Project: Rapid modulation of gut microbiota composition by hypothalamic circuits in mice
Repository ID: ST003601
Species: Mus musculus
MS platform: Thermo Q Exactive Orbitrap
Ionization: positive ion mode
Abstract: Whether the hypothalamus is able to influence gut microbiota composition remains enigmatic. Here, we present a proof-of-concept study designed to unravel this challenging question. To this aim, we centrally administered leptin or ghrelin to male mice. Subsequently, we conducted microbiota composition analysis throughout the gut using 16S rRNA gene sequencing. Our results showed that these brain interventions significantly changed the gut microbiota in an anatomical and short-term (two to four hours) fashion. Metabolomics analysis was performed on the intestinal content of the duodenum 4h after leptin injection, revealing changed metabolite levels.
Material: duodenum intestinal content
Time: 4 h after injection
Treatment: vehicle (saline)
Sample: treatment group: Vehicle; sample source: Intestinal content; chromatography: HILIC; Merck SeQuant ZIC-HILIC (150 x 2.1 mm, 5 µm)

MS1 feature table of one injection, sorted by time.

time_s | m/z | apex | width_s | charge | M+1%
1168 | 90.0943 | 4.4e4 | 23 | - | -
1168 | 126.1277 | 3.6e4 | 260 | - | -
1168 | 170.1175 | 3.6e4 | 328 | - | -
1168 | 376.3414 | 3.6e4 | 289 | - | -
1168 | 137.1073 | 3.5e4 | 68 | - | -
1171 | 115.0698 | 1.3e6 | 13 | - | -
1171 | 246.1808 | 4.4e4 | 13 | - | -
1174 | 83.0396 | 1.1e5 | 36 | - | -
1174 | 75.0998 | 1.1e5 | 744 | - | -
1174 | 161.1648 | 6.0e4 | 19 | - | -
1174 | 240.9435 | 3.6e4 | 109 | - | -
1177 | 141.1134 | 5.3e5 | 32 | - | -
1177 | 165.9254 | 9.3e4 | 81 | - | -
1177 | 158.9640 | 6.8e4 | 122 | - | -
1177 | 142.9385 | 6.1e4 | 87 | - | -
1177 | 201.9756 | 4.8e4 | 93 | - | -
1181 | 107.9668 | 9.4e5 | 109 | - | -
1181 | 277.9216 | 4.3e4 | 84 | - | -
1181 | 230.9148 | 3.9e4 | 61 | - | -
1181 | 639.5740 | 3.8e4 | 321 | - | -
1184 | 110.0600 | 9.9e4 | 39 | - | -
1184 | 114.0741 | 6.4e4 | 71 | - | -
1184 | 291.0325 | 3.7e4 | 90 | - | -
1190 | 131.1290 | 2.8e5 | 16 | - | -
1190 | 161.1283 | 9.9e4 | 26 | - | -
1193 | 96.9217 | 3.4e4 | 84 | - | -
1197 | 208.9182 | 7.7e4 | 74 | - | -
1200 | 192.9443 | 2.1e5 | 84 | - | -
1200 | 69.0449 | 1.6e5 | 757 | - | -
1200 | 113.0840 | 7.4e4 | 16 | - | -
1200 | 136.0869 | 5.3e4 | 19 | - | -
1203 | 188.1755 | 1.4e6 | 16 | 1 | 10
1203 | 112.0827 | 5.2e4 | 13 | - | -
1203 | 115.0725 | 3.4e4 | 35 | - | -
1206 | 103.1229 | 5.3e4 | 16 | - | -
1210 | 200.1503 | 9.2e4 | 13 | - | -
1213 | 76.0393 | 1.6e6 | 113 | - | -
1213 | 72.0808 | 4.0e5 | 61 | - | -
1213 | 132.0966 | 4.7e4 | 116 | - | -
1213 | 132.1068 | 3.6e4 | 42 | - | -
1216 | 130.0861 | 1.3e6 | 45 | - | -
1216 | 120.0654 | 1.1e6 | 48 | - | -
1216 | 156.0719 | 2.5e5 | 35 | - | -
1216 | 160.0755 | 1.9e5 | 22 | - | -
1216 | 118.0661 | 1.5e5 | 16 | - | -
1216 | 96.0444 | 1.4e5 | 613 | - | -
1216 | 133.0316 | 1.2e5 | 16 | - | -
1216 | 129.1045 | 4.1e4 | 42 | - | -
1219 | 83.0403 | 1.2e5 | 16 | - | -
1219 | 147.1490 | 5.5e4 | 13 | - | -
1219 | 81.0252 | 4.1e4 | 222 | - | -
1219 | 224.9710 | 3.8e4 | 48 | - | -
1222 | 159.1490 | 2.3e5 | 19 | - | -
1222 | 181.9880 | 1.3e5 | 29 | - | -
1222 | 635.5433 | 5.6e4 | 494 | - | -
1222 | 244.0348 | 4.0e4 | 45 | - | -
1226 | 60.0810 | 2.4e5 | 74 | - | -
1226 | 142.0973 | 9.4e4 | 22 | - | -
1226 | 174.1599 | 5.7e4 | 22 | - | -
1226 | 81.0481 | 4.4e4 | 19 | - | -
1229 | 104.0706 | 1.1e6 | 215 | - | -
1229 | 181.0282 | 7.1e5 | 42 | 1 | 6
1229 | 208.0390 | 4.4e5 | 38 | 1 | 7
1229 | 225.0291 | 3.6e5 | 51 | 1 | 7
1229 | 193.9735 | 2.9e5 | 48 | - | -
1229 | 125.9858 | 2.5e5 | 42 | - | -
1229 | 102.0338 | 1.5e5 | 42 | - | -
1229 | 227.0335 | 1.3e5 | 45 | - | -
1229 | 186.0184 | 1.2e5 | 42 | - | -
1229 | 210.9635 | 1.0e5 | 48 | - | -
1229 | 186.0072 | 8.5e4 | 42 | - | -
1229 | 312.9422 | 7.4e4 | 45 | - | -
1229 | 296.9700 | 7.2e4 | 26 | - | -
1229 | 313.9600 | 6.8e4 | 26 | - | -
1229 | 220.9342 | 6.5e4 | 51 | - | -
1229 | 171.0054 | 6.0e4 | 42 | - | -
1229 | 140.0014 | 6.0e4 | 48 | - | -
1229 | 203.0084 | 4.5e4 | 51 | - | -
1229 | 200.0227 | 4.2e4 | 26 | - | -
1229 | 237.9243 | 4.2e4 | 58 | - | -
1229 | 92.0591 | 3.7e4 | 51 | - | -
1229 | 172.1080 | 3.6e4 | 260 | - | -
1229 | 183.9446 | 3.5e4 | 58 | - | -
1232 | 129.1384 | 2.8e5 | 19 | - | -
1232 | 184.0027 | 2.8e5 | 51 | - | -
1232 | 122.5469 | 1.3e5 | 29 | - | -
1232 | 139.0177 | 8.5e4 | 38 | - | -
1232 | 114.0995 | 8.4e4 | 19 | - | -
1232 | 251.9898 | 6.7e4 | 42 | - | -
1232 | 241.9611 | 6.3e4 | 45 | - | -
1232 | 213.0180 | 5.9e4 | 45 | - | -
1232 | 207.9890 | 5.4e4 | 54 | - | -
1232 | 222.0546 | 4.7e4 | 38 | - | -
1232 | 222.9982 | 4.0e4 | 58 | - | -
1235 | 329.9324 | 3.6e4 | 42 | - | -
1251 | 115.0696 | 1.7e6 | 334 | - | -
1251 | 83.0630 | 2.6e5 | 29 | - | -
1251 | 83.0803 | 1.3e5 | 51 | - | -
1251 | 110.0597 | 9.4e4 | 13 | - | -
1251 | 268.9800 | 9.2e4 | 64 | - | -
1251 | 155.0925 | 3.8e4 | 29 | - | -
1251 | 132.1070 | 3.4e4 | 16 | - | -
1254 | 141.1133 | 5.2e5 | 71 | - | -
1254 | 118.0660 | 1.5e5 | 13 | - | -
1254 | 215.1388 | 1.1e5 | 13 | - | -
1254 | 175.1074 | 1.0e5 | 26 | - | -
1254 | 149.0742 | 8.6e4 | 32 | - | -
1254 | 188.1756 | 8.1e4 | 19 | - | -
1254 | 222.1485 | 6.6e4 | 19 | - | -
1254 | 217.1544 | 5.4e4 | 32 | - | -
1254 | 202.1799 | 4.2e4 | 16 | - | -
1254 | 213.1231 | 4.1e4 | 122 | - | -
1254 | 292.2265 | 3.9e4 | 71 | - | -
1270 | 141.1134 | 4.9e5 | 19 | - | -
1270 | 83.0579 | 3.1e5 | 70 | - | -
1280 | 79.9898 | 5.5e5 | 32 | - | -
1280 | 114.0338 | 9.3e4 | 67 | - | -
1280 | 110.0600 | 9.0e4 | 29 | - | -
1280 | 97.0397 | 7.5e4 | 924 | - | -
1293 | 110.0600 | 1.0e5 | 29 | - | -
1296 | 144.9821 | 1.3e6 | 193 | - | -
1296 | 88.0757 | 9.1e5 | 51 | - | -
1296 | 130.1590 | 8.4e5 | 32 | - | -
1296 | 115.0633 | 4.3e5 | 363 | - | -
1296 | 114.0621 | 2.8e5 | 77 | - | -
1299 | 72.0808 | 1.2e6 | 13 | 1 | 6
1299 | 79.9898 | 5.8e5 | 164 | - | -
1299 | 396.3104 | 5.2e4 | 421 | - | -
1303 | 636.5544 | 4.2e4 | 617 | - | -
1306 | 111.0894 | 1.0e5 | 19 | - | -
1306 | 174.0849 | 4.4e4 | 16 | - | -
1306 | 90.1043 | 3.5e4 | 13 | - | -
1309 | 83.0579 | 3.1e5 | 48 | - | -
1312 | 114.0626 | 2.7e5 | 35 | - | -
1319 | 137.0459 | 1.4e6 | 19 | - | -
1319 | 114.0991 | 8.7e4 | 122 | - | -
1322 | 123.0554 | 7.9e5 | 29 | - | -
1322 | 74.0602 | 7.1e5 | 19 | - | -
1322 | 110.0601 | 9.7e4 | 29 | - | -
1322 | 226.9362 | 4.8e4 | 135 | - | -
1322 | 115.0726 | 4.1e4 | 386 | - | -
1325 | 90.0943 | 3.7e4 | 93 | - | -
1338 | 118.0662 | 7.8e4 | 35 | - | -
1341 | 60.0811 | 2.3e5 | 119 | - | -
1341 | 174.1351 | 7.6e4 | 19 | - | -
1341 | 250.9724 | 3.4e4 | 77 | - | -
1351 | 76.0394 | 1.2e6 | 112 | - | -
1351 | 150.0584 | 1.0e6 | 26 | - | -
1351 | 114.0621 | 2.3e5 | 42 | - | -
1351 | 178.1226 | 5.7e4 | 350 | - | -
1351 | 132.0967 | 3.9e4 | 29 | - | -
1354 | 137.0459 | 1.6e6 | 26 | - | -
1354 | 144.9823 | 1.1e6 | 22 | - | -
1354 | 88.0758 | 9.1e5 | 51 | - | -
1354 | 130.1591 | 8.2e5 | 456 | - | -
1354 | 123.0553 | 7.8e5 | 22 | - | -
1354 | 72.0809 | 5.1e5 | 109 | - | -
1354 | 197.0008 | 4.1e5 | 378 | 1 | 8
1354 | 61.0399 | 3.1e5 | 266 | - | -
1354 | 209.9459 | 1.3e5 | 298 | - | -
1354 | 155.9739 | 4.0e4 | 112 | - | -
1354 | 161.1285 | 3.4e4 | 22 | - | -
1354 | 215.9798 | 3.4e4 | 131 | - | -
1357 | 154.9902 | 5.5e4 | 151 | - | -
1357 | 218.9811 | 3.4e4 | 112 | - | -
1360 | 201.9911 | 1.0e5 | 83 | - | -
1360 | 223.9616 | 4.0e4 | 151 | - | -
1360 | 199.9173 | 3.7e4 | 148 | - | -
1364 | 150.0584 | 7.0e5 | 29 | - | -
1367 | 76.0394 | 1.6e6 | 38 | 1 | 2
1367 | 124.1002 | 5.1e5 | 13 | - | -
1367 | 91.0584 | 4.3e5 | 13 | - | -
1367 | 94.0621 | 2.2e5 | 13 | - | -
1367 | 79.0431 | 6.1e4 | 32 | - | -
1376 | 107.9669 | 1.1e6 | 228 | - | -
1376 | 88.0758 | 9.1e5 | 244 | - | -
1376 | 123.0553 | 8.1e5 | 48 | - | -
1376 | 74.0602 | 7.6e5 | 55 | - | -
1376 | 239.6422 | 5.2e4 | 22 | 2 | 46
1380 | 144.9823 | 1.2e6 | 51 | - | -
1380 | 141.1135 | 5.3e5 | 183 | - | -
1380 | 168.1230 | 1.4e5 | 709 | - | -
1380 | 140.0706 | 6.0e4 | 87 | - | -
1380 | 142.9386 | 4.1e4 | 222 | - | -
1383 | 142.9481 | 6.5e4 | 161 | - | -
1383 | 662.5713 | 6.3e4 | 337 | 1 | 37
1383 | 166.0807 | 3.8e4 | 58 | - | -
1386 | 634.5404 | 1.1e5 | 620 | - | -
1386 | 610.5402 | 9.3e4 | 417 | - | -
1386 | 83.0814 | 8.3e4 | 39 | - | -
1386 | 196.0970 | 7.2e4 | 26 | - | -
1389 | 62.0603 | 5.1e5 | 99 | - | -
1389 | 286.6919 | 1.1e5 | 32 | - | -
1389 | 175.9543 | 7.3e4 | 324 | - | -
1389 | 83.0669 | 4.6e4 | 35 | - | -
1389 | 293.8957 | 3.7e4 | 55 | - | -
1389 | 572.3766 | 3.4e4 | 22 | - | -
1396 | 114.0624 | 2.4e5 | 93 | - | -
1399 | 114.0999 | 5.9e4 | 39 | - | -
1402 | 132.0769 | 1.2e6 | 13 | - | -
